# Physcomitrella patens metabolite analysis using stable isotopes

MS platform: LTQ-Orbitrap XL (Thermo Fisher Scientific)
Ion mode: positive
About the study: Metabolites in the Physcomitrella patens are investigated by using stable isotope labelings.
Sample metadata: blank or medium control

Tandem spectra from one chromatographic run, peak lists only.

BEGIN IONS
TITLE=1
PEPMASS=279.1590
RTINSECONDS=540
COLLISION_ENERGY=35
149.1312 250
166.9832 93
201.1546 100
204.9270 999
221.0747 50
235.1798 60
237.7449 451
260.8799 153
END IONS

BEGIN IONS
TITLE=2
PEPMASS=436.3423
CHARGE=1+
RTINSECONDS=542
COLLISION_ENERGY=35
390.4567 281
391.1167 999
END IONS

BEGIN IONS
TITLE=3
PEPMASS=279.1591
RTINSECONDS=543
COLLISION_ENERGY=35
149.0303 391
167.0690 133
201.1298 198
204.9440 999
232.9883 47
237.8025 667
261.0050 173
END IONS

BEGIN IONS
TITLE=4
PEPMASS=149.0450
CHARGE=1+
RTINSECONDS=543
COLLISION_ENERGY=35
107.0972 76
121.1452 123
130.9613 72
133.0400 999
END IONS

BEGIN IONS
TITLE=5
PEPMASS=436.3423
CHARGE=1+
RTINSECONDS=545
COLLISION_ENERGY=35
390.4536 181
391.0578 999
END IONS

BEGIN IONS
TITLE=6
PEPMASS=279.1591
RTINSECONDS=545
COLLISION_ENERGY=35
148.9896 239
167.0912 121
201.0461 149
204.8837 999
232.9812 71
235.0815 42
237.8041 498
255.7161 51
260.9720 174
END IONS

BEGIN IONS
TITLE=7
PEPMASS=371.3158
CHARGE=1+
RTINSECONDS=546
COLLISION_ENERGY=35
129.0401 519
147.0909 647
240.1279 100
241.0373 307
258.9594 999
311.3580 58
325.0979 68
330.0214 94
352.8799 124
353.8217 66
355.1125 353
END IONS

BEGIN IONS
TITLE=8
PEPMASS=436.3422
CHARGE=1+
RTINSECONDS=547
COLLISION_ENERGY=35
390.3211 130
391.0164 999
END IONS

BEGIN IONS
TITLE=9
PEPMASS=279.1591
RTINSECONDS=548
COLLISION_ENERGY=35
149.1430 346
167.0270 173
201.1695 193
205.0524 999
234.9959 45
237.9545 552
243.2444 47
261.0217 208
263.0606 55
END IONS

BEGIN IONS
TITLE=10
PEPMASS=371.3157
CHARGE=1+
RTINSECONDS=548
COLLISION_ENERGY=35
111.0769 96
113.0584 41
129.0359 612
147.0675 572
259.0780 999
311.1741 46
312.0822 41
324.6877 49
325.3258 118
326.1273 71
329.7456 54
330.9651 66
335.1371 50
353.0096 80
355.1602 527
END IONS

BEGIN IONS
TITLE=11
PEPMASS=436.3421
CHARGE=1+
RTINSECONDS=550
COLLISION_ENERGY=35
390.4246 226
391.0787 999
END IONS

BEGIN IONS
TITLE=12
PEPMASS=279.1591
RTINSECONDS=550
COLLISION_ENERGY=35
149.0932 318
167.1060 217
201.1447 197
204.9311 999
233.0926 44
237.8426 607
260.9189 158
END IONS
